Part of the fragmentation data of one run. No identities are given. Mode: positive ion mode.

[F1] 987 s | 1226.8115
527.3945 (14), 637.2103 (17), 675.4485 (21), 693.3312 (33), 731.4315 (34), 749.2145 (21), 787.6072 (12), 873.3651 (27), 899.6240 (100), 929.5893 (12), 1163.8593 (15), 1191.9629 (29), 1207.7115 (16), 1208.8097 (13)

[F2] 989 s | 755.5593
105.8844 (4), 166.7929 (3), 184.0742 (100), 185.0778 (14), 272.2986 (4), 278.2133 (3), 292.0465 (3), 323.2884 (3), 395.1027 (3), 511.6256 (4), 535.2136 (4), 535.4065 (3), 569.2318 (4), 570.5491 (59)

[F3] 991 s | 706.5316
184.0739 (100), 185.0775 (29), 186.0783 (12)

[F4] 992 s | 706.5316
184.0077 (100), 185.0031 (30), 186.0127 (13)

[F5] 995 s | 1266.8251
379.1269 (53), 699.4652 (52), 704.8640 (62), 727.5588 (46), 987.8497 (54), 1097.6602 (49), 1127.1666 (70), 1135.7234 (43), 1150.0420 (50), 1151.2167 (43), 1167.1268 (62), 1171.4883 (65), 1199.9109 (100), 1210.9044 (78)

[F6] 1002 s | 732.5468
184.0198 (100), 185.0338 (28), 186.0286 (11)

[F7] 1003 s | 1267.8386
537.5538 (20), 571.6436 (36), 754.7059 (19), 875.6093 (62), 921.8773 (32), 936.7388 (21), 983.9025 (19), 984.8214 (37), 1041.8481 (32), 1097.5850 (100), 1153.8730 (29), 1181.9121 (24), 1194.2396 (26), 1209.6096 (21)

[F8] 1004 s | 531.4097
111.1153 (8), 123.0428 (3), 125.1440 (3), 167.0984 (4), 185.1764 (4), 273.2079 (38), 291.2245 (28), 345.2662 (100), 363.2384 (3), 513.3748 (27)

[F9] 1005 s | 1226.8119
875.5484 (3), 899.7111 (2), 931.5722 (5), 985.5403 (10), 1041.5045 (40), 1095.8069 (2), 1096.9805 (18), 1097.6458 (68), 1152.1073 (5), 1153.0233 (39), 1153.7159 (100), 1154.5302 (4)

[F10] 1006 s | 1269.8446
435.2622 (27), 615.1858 (26), 819.5938 (24), 821.5884 (20), 875.6823 (25), 929.9495 (63), 930.8807 (56), 986.4011 (43), 987.7745 (28), 1041.8702 (31), 1042.9734 (100), 1097.9943 (24), 1098.6338 (32), 1099.6282 (59)

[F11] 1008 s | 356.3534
129.0207 (1), 186.0639 (5), 249.2522 (4), 256.1566 (2), 271.3178 (11), 296.2257 (7), 310.3380 (17), 311.3552 (3), 337.3742 (6), 339.4081 (23), 356.3581 (100)

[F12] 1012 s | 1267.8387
611.3676 (39), 881.7100 (43), 953.9987 (31), 1023.7909 (46), 1039.6001 (41), 1041.4690 (62), 1095.9885 (49), 1097.0691 (32), 1098.1108 (31), 1147.5424 (30), 1153.8057 (41), 1182.6062 (37), 1193.8301 (23), 1231.8959 (100)

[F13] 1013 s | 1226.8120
875.6205 (4), 899.6765 (6), 929.2325 (4), 931.7420 (5), 985.3160 (8), 1040.8552 (10), 1041.6609 (33), 1096.2931 (8), 1097.5369 (87), 1152.3384 (8), 1153.0984 (58), 1153.7310 (100), 1163.9238 (6), 1209.1389 (4)

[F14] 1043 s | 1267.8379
608.2468 (30), 621.2219 (62), 643.4128 (29), 690.4167 (75), 711.6052 (93), 895.6908 (37), 907.7211 (75), 1093.6771 (39), 1182.5085 (38), 1197.1561 (79), 1207.8492 (36), 1209.6526 (100), 1235.6499 (48), 1249.6251 (67)

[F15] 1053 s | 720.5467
184.0739 (100), 185.0775 (26), 186.0782 (11), 720.5504 (4)

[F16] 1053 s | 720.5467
184.0522 (100), 185.0831 (29), 186.0673 (10), 596.6663 (4)

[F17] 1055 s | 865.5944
394.2197 (9), 505.4622 (6), 581.5105 (7), 680.4883 (100), 732.9893 (14), 740.5839 (14), 742.2996 (12), 753.6801 (12), 777.5659 (10), 780.7263 (29), 795.4707 (6), 806.5634 (13), 846.7178 (11), 847.7437 (20)

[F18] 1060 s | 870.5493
95.0858 (3), 120.9665 (9), 168.0274 (23), 265.2542 (2), 266.0047 (100), 605.5527 (26), 627.5352 (5)

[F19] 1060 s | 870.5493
265.9438 (100), 605.5286 (62), 606.2361 (3), 627.5314 (7), 725.4588 (26), 769.4485 (3), 772.6116 (14)

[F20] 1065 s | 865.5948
579.5922 (9), 580.6351 (9), 581.3829 (9), 679.6893 (13), 680.6430 (100), 764.6013 (8), 778.5146 (12), 780.7855 (47), 783.5475 (10), 805.7774 (29), 807.7787 (8), 821.9716 (10), 833.6733 (9), 847.6136 (10)

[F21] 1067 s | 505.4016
191.0004 (22), 263.1823 (18), 283.1672 (15), 399.7339 (20), 408.3938 (13), 417.1689 (29), 423.2983 (21), 429.4601 (19), 445.2858 (33), 486.8044 (38), 487.4783 (73), 488.4177 (100), 489.0520 (14), 493.2930 (19)

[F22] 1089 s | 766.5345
184.0261 (5), 583.5356 (18), 623.5974 (9), 624.6810 (17), 625.5518 (100), 707.4899 (94), 749.4683 (10)

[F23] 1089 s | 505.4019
182.9687 (16), 217.2301 (13), 248.2118 (51), 323.2528 (16), 377.1400 (13), 404.4492 (13), 429.1661 (13), 445.2219 (30), 462.2768 (13), 468.9639 (18), 487.2995 (100), 488.4673 (81), 489.2521 (17), 493.3429 (30)

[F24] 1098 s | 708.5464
184.0741 (100), 185.0776 (26), 186.0784 (12)

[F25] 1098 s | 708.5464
184.0190 (100), 184.9987 (31), 186.0047 (13)

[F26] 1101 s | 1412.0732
706.5223 (97), 707.1415 (100), 720.5563 (18), 889.5481 (9), 1353.1260 (4)

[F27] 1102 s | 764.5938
184.1502 (5), 579.7426 (4), 584.8324 (3), 623.5181 (100), 705.7856 (2), 706.7330 (37), 721.4720 (2), 728.7003 (3), 734.4625 (3), 746.7050 (10)

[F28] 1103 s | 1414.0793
706.5768 (73), 707.5717 (100), 708.5671 (58), 720.5652 (9), 721.6185 (17), 722.6055 (8), 889.5699 (5), 890.6943 (8), 891.7589 (5), 1355.1396 (6)

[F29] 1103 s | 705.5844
184.0741 (100), 185.0777 (31), 186.0783 (11)

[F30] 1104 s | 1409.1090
685.7299 (3), 703.6229 (65), 704.6459 (3), 705.9447 (10), 706.6616 (79), 717.7218 (4), 720.6326 (11), 886.7505 (3), 888.1842 (5), 889.0404 (16), 889.7220 (100)

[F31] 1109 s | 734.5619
184.0656 (100), 185.0463 (27), 186.0490 (10)

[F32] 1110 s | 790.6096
184.1042 (27), 262.2377 (12), 577.6543 (4), 591.6613 (5), 604.5721 (4), 605.5443 (37), 610.6476 (16), 612.5928 (4), 628.6235 (5), 649.4948 (100), 730.5263 (2), 731.5834 (4), 732.5652 (40), 747.4792 (4)

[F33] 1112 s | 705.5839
184.0742 (100), 185.0778 (27), 186.0785 (11)

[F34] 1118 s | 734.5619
184.1075 (100), 185.1218 (29), 186.1375 (11)

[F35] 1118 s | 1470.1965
720.6857 (3), 732.0336 (8), 732.6927 (82), 737.9436 (7), 738.7357 (55), 746.6267 (8), 752.7294 (3), 915.6094 (100), 916.5385 (3)

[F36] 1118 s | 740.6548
184.0741 (100), 185.0777 (24), 186.0785 (11)

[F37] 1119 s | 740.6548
184.0142 (100), 185.0147 (25), 186.0305 (11), 599.5226 (4), 721.8248 (3), 722.6592 (16)

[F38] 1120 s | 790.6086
184.0733 (31), 524.4534 (4), 591.6667 (4), 605.7363 (8), 617.8251 (3), 649.6494 (11), 650.4447 (2), 731.8425 (6), 732.6733 (100)

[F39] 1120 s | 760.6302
146.9824 (13), 184.0741 (48), 185.0777 (11), 186.0786 (4), 537.5729 (2), 555.5826 (2), 577.5654 (100), 701.5585 (55), 760.6333 (5)

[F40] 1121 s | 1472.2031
721.8690 (3), 732.5741 (55), 733.6149 (84), 734.6744 (48), 738.7434 (43), 739.7269 (66), 740.6895 (37), 746.7407 (6), 747.6832 (9), 748.6495 (4), 753.9470 (4), 915.7460 (70), 916.7242 (100), 917.6764 (68)

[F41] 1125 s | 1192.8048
839.2673 (14), 897.7016 (31), 899.6926 (18), 989.6989 (31), 1006.5013 (27), 1007.5161 (69), 1045.6876 (54), 1061.5847 (17), 1062.5076 (19), 1063.5203 (100), 1101.7964 (29), 1118.8101 (21), 1119.7004 (79), 1157.8333 (13)

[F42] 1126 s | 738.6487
184.0650 (100), 185.0477 (14), 720.5630 (2), 721.6671 (17)

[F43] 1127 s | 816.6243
605.7872 (2), 630.5972 (3), 631.6466 (15), 675.7148 (14), 756.6547 (4), 757.8370 (7), 758.6648 (100), 770.5801 (3), 799.6263 (2)

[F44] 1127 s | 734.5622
184.0214 (100), 185.0233 (26), 186.0204 (11), 482.3781 (5)

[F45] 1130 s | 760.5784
184.0625 (100), 185.0776 (22), 186.0971 (7), 701.6588 (16)

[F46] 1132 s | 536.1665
91.0577 (4), 149.0455 (35), 167.0561 (20), 221.0852 (7), 223.0646 (9), 225.0440 (3), 239.0959 (8), 281.0522 (32), 299.0629 (100), 341.0191 (5), 344.9777 (18), 359.0298 (17), 415.0382 (42), 503.1094 (3)

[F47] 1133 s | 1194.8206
563.3145 (23), 619.3840 (29), 675.4545 (47), 728.1104 (12), 729.2578 (70), 731.5026 (65), 784.7187 (42), 785.3928 (63), 787.5651 (12), 840.8292 (100), 841.8026 (16), 896.9633 (53), 899.6248 (14), 953.1325 (12)

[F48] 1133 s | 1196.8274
219.1752 (67), 563.2296 (76), 564.2330 (100), 565.2360 (49), 619.2923 (37), 620.2957 (63), 621.2985 (37), 675.3550 (32), 676.3586 (69), 677.3615 (45), 732.4213 (76), 733.4240 (65), 788.4846 (31), 901.6132 (34)

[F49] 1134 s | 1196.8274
676.4949 (53), 729.3107 (70), 730.3567 (79), 731.4806 (71), 732.5313 (75), 784.8961 (49), 785.7944 (100), 786.5026 (65), 787.3905 (51), 841.4109 (95), 842.4205 (96), 843.4270 (45), 897.0667 (53), 898.4290 (68)

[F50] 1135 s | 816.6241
478.7872 (2), 560.3364 (2), 631.6788 (14), 675.6580 (7), 756.6258 (11), 757.4565 (6), 758.5999 (100), 772.7831 (2), 799.6578 (3)

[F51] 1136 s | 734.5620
184.0424 (100), 185.0534 (32), 186.1323 (12), 571.4943 (2), 572.4571 (2)

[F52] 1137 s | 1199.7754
731.2696 (6), 732.3694 (8), 733.5021 (6), 734.5863 (5), 787.2848 (7), 788.3513 (7), 789.3599 (5), 843.2398 (6), 844.3377 (7), 845.2562 (5), 899.7482 (16), 900.7267 (9), 921.7401 (100), 922.7115 (47)

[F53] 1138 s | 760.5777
184.0345 (100), 185.0191 (23), 186.0789 (10), 701.6637 (11)

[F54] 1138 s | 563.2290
149.0125 (22), 159.0319 (21), 171.0456 (15), 189.0565 (11), 201.0466 (23), 213.0467 (19), 219.0596 (9), 231.0763 (36), 249.0813 (41), 297.1065 (8), 379.1717 (20), 397.1618 (36), 415.1588 (15), 457.1959 (100)

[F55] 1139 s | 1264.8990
689.2110 (59), 695.0397 (14), 731.6478 (14), 745.2017 (48), 801.6287 (66), 841.6418 (21), 893.4783 (31), 910.2601 (46), 911.4828 (92), 949.7339 (25), 966.5228 (40), 967.4544 (100), 969.7447 (25), 1023.5862 (73)

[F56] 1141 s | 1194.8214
563.2687 (25), 619.3477 (33), 675.4285 (52), 728.0837 (16), 729.2385 (72), 731.4655 (66), 784.5378 (62), 785.4710 (57), 787.5723 (13), 841.1403 (100), 843.5508 (11), 896.2877 (11), 897.3179 (39), 899.7171 (15)

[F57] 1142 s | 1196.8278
676.4623 (41), 729.2438 (49), 730.2526 (65), 731.3538 (63), 732.4812 (52), 785.3225 (53), 786.2430 (87), 787.2762 (60), 840.7650 (39), 841.4094 (28), 842.2618 (100), 843.4262 (43), 897.4703 (36), 898.4274 (44)

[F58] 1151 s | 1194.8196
563.2769 (24), 619.3203 (26), 675.4174 (51), 728.7416 (29), 729.3528 (56), 731.4797 (69), 783.8113 (14), 785.1078 (100), 787.4922 (17), 841.1497 (91), 843.5051 (15), 896.1843 (12), 897.2452 (44), 899.6639 (15)

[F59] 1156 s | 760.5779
184.0741 (100), 185.0777 (22), 186.0784 (8)

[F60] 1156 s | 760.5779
184.0372 (100), 185.0465 (23), 186.0685 (8), 413.2886 (4), 478.3793 (8), 506.2866 (7), 701.6406 (10), 717.6174 (5)

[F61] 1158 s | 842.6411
92.1183 (3), 95.0859 (4), 146.9829 (5), 167.9803 (3), 184.0741 (66), 219.1762 (3), 413.2056 (4), 659.5010 (11), 701.5576 (5), 735.3036 (3), 760.4877 (100), 773.8041 (3), 784.4939 (14), 842.6416 (3)

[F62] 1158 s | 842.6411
184.1335 (5), 620.0794 (2), 657.7506 (10), 659.5352 (3), 701.6209 (25), 741.7371 (3), 760.5773 (87), 781.9505 (2), 782.7182 (9), 783.6035 (33), 784.6465 (100), 812.3782 (2)

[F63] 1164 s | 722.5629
146.9826 (4), 184.0740 (100), 185.0776 (28), 186.0785 (12), 598.4904 (3), 722.5594 (14)

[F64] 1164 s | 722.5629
184.0297 (100), 185.0393 (33), 186.0257 (14), 597.5482 (2), 598.5300 (25), 705.5946 (8)

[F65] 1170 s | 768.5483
146.9823 (100), 184.0739 (36), 185.0777 (3), 427.2224 (2), 563.5051 (41), 585.4869 (62), 627.5278 (4), 709.4797 (23), 768.5566 (10)

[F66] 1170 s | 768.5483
184.0516 (3), 585.5189 (20), 625.5740 (6), 626.6381 (14), 627.5730 (61), 709.4554 (100), 710.0976 (3)

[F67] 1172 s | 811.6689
184.0945 (14), 185.1900 (7), 349.3022 (3), 463.2866 (4), 506.3027 (8), 511.4140 (4), 528.2104 (12), 529.3428 (8), 714.6017 (5), 753.5950 (100), 768.5045 (5), 769.7027 (3), 775.6625 (3), 794.3712 (14)

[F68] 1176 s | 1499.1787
746.5971 (100), 747.6100 (3), 752.7320 (11), 753.6636 (92), 760.6396 (12), 767.6751 (12), 929.6497 (5), 936.8257 (6), 1440.3528 (5)

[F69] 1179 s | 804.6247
95.0864 (8), 103.1423 (4), 184.0741 (100), 227.8734 (6), 373.0667 (4), 491.4938 (4), 605.5501 (15), 619.5721 (6), 621.4816 (5), 663.5435 (13), 686.8827 (4), 706.3916 (4), 739.7706 (5), 802.9099 (4)

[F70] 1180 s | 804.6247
184.0889 (6), 504.4890 (2), 605.5975 (56), 619.6138 (46), 631.6865 (3), 649.6126 (3), 662.9235 (3), 663.6243 (50), 676.7936 (3), 743.6491 (2), 744.5714 (4), 745.7748 (14), 746.7737 (100), 761.4636 (5)

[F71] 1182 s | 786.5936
184.0272 (100), 185.0269 (21), 186.0274 (3), 504.2309 (6), 726.5330 (5), 727.5662 (5), 743.5372 (3)

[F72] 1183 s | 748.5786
184.0742 (100), 185.0778 (25), 186.0786 (11), 385.2755 (7), 748.5867 (3)

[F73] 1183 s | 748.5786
184.0245 (79), 185.0396 (20), 186.0428 (6), 266.2722 (3), 364.2822 (100), 385.2983 (44), 624.6314 (5), 730.5625 (18)

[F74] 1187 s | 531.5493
105.0013 (4), 259.3138 (12), 271.3136 (100), 288.1653 (2), 289.3242 (21)

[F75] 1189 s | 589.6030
167.1397 (9), 177.2087 (14), 339.3992 (28), 347.8569 (15), 395.3395 (11), 487.5054 (7), 506.4647 (9), 513.6849 (65), 518.4354 (12), 530.8155 (17), 531.6886 (100), 532.7584 (12), 571.5382 (8), 589.6092 (21)

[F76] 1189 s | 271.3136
82.1031 (100), 93.1013 (28), 95.0361 (14), 110.0977 (17), 133.1556 (14), 171.2077 (11), 210.9308 (21), 253.2826 (7), 254.2166 (31), 254.8927 (18)

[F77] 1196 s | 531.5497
101.0723 (4), 105.0011 (8), 157.1409 (3), 166.7961 (3), 175.9833 (4), 259.3147 (14), 271.3138 (100), 289.3238 (23), 316.1785 (4), 323.9965 (5), 380.8336 (4), 389.7373 (4), 471.3821 (4), 485.9059 (4)

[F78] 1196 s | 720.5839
184.0500 (3), 184.0740 (100), 185.0775 (27), 186.0783 (11)

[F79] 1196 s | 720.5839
184.0474 (100), 185.0408 (32), 186.0698 (12)

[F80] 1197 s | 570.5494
121.0412 (4), 123.1514 (4), 125.0722 (3), 135.0590 (13), 137.0916 (4), 149.1445 (6), 151.0946 (3), 153.1592 (3), 207.1841 (2), 225.1570 (41), 254.2885 (18), 271.2030 (6), 272.2874 (100), 328.3239 (9)

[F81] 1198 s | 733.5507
120.9665 (47), 145.9983 (5), 164.0089 (100), 184.0739 (10), 225.2219 (3), 272.2974 (3), 401.2080 (4), 419.2185 (3), 448.2829 (7), 570.5493 (76), 592.5312 (77), 610.5416 (3), 690.5083 (21), 733.5505 (7)

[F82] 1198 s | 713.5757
570.5949 (11), 571.7438 (19), 572.6044 (100)

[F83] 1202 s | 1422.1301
450.2752 (17), 570.9728 (4), 691.6681 (8), 704.5880 (100), 718.7977 (99), 732.7499 (11), 803.5876 (17), 887.7197 (11), 900.8400 (7), 949.5854 (4), 1363.1838 (11)

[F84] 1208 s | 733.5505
120.9667 (31), 145.9984 (4), 146.9821 (2), 164.0091 (100), 184.0742 (60), 185.0777 (9), 401.2063 (3), 448.2828 (5), 570.5498 (56), 592.5320 (81), 610.5422 (3), 690.5093 (47), 733.5539 (25)

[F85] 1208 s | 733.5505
163.9802 (8), 184.0809 (11), 570.6729 (4), 591.7762 (3), 592.6677 (48), 608.6437 (6), 609.6457 (5), 610.6291 (5), 674.6666 (3), 675.6369 (14), 689.7399 (11), 690.6246 (100), 691.2797 (3)

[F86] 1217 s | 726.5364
266.2841 (3), 267.2753 (2), 361.2760 (19), 362.2857 (30), 363.2898 (26), 364.2934 (71), 365.2737 (100), 366.2748 (50), 585.5058 (6), 667.5044 (5), 683.4965 (12), 707.5593 (5), 708.5630 (40)

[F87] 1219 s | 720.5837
184.0741 (100), 185.0777 (26), 186.0785 (11), 720.5834 (4)

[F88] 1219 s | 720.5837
184.0360 (100), 185.0465 (30), 186.0545 (12), 343.2533 (2), 720.5813 (2)

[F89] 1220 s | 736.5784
184.0741 (100), 185.0776 (25), 186.0784 (10)

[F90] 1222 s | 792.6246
184.1172 (13), 606.5572 (4), 607.6126 (26), 651.5504 (100), 652.4156 (3), 732.5823 (4), 733.5640 (35), 734.5687 (97), 748.6567 (3), 749.5414 (13), 774.6317 (5)

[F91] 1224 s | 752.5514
120.9671 (11), 164.0089 (78), 184.0748 (15), 362.2784 (23), 363.2847 (12), 365.2670 (18), 387.2911 (51), 388.2936 (100), 389.2968 (78), 589.5206 (34), 611.5045 (53), 693.4907 (14), 709.4854 (31), 734.5507 (13)

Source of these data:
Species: Homo sapiens
MS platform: LTQ Orbitrap Velos
This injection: time: 48 h; treatment: viral protein NSP9 plasmid; strain: HEK293T; material: cells
Project: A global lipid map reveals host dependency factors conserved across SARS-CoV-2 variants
